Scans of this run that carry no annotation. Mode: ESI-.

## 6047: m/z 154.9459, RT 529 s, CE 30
**big peaks, above 30% of base peak** 154.9459
**mid-size peaks, 10-30%** 72.9916
**small peaks, below 10%** 73.0278, 92.0492

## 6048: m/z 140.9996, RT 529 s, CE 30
**big peaks, above 30% of base peak** 128.0540, 79.0177, 73.6217, 75.3818

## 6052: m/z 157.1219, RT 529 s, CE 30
**big peaks, above 30% of base peak** 157.1220, 113.9247
**mid-size peaks, 10-30%** 98.9377, 75.0072
**small peaks, below 10%** 93.0525, 113.0962, 89.0229, 114.9332, 96.9754, 74.0968

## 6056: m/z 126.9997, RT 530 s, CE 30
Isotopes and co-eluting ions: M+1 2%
**big peaks, above 30% of base peak** 84.8947, 96.7227, 88.4119, 91.6896

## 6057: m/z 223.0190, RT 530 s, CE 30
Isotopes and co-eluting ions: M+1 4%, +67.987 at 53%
**big peaks, above 30% of base peak** 141.0154
**small peaks, below 10%** 99.0046

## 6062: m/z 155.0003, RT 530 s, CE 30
**big peaks, above 30% of base peak** 72.9916
**small peaks, below 10%** 142.2942, 117.0280

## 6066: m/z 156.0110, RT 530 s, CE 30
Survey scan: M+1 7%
**big peaks, above 30% of base peak** 156.0110, 92.0490
**small peaks, below 10%** 79.9795, 78.9717

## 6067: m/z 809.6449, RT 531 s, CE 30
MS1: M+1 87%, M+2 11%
**big peaks, above 30% of base peak** 149.0594, 749.6198
**mid-size peaks, 10-30%** 201.1812
**small peaks, below 10%** 640.9333, 231.1742

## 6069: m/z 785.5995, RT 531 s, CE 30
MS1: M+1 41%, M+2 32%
**big peaks, above 30% of base peak** 300.9807, 103.6230, 99.2802

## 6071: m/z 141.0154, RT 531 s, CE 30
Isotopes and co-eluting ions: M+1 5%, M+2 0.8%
**big peaks, above 30% of base peak** 102.0869, 86.9755, 119.0482, 131.9545, 120.0883, 71.0475, 86.0747, 75.9381, 114.1489, 79.0926, 86.0832

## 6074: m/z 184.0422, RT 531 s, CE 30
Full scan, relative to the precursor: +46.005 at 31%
**big peaks, above 30% of base peak** 184.0422
**mid-size peaks, 10-30%** 166.0317
**small peaks, below 10%** 76.9684, 94.9791, 182.0277

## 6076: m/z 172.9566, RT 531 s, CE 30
**big peaks, above 30% of base peak** 154.9458
**mid-size peaks, 10-30%** 172.9565
**small peaks, below 10%** 76.9683

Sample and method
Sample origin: Homo sapiens
MS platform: Thermo Q Exactive Plus Orbitrap
Preparation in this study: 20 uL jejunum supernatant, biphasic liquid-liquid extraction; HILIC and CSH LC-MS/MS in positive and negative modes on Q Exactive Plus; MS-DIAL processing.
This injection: method: CSH, negative mode; time: time point 15; material: jejunum lumen supernatant; factor: Time point 15
Data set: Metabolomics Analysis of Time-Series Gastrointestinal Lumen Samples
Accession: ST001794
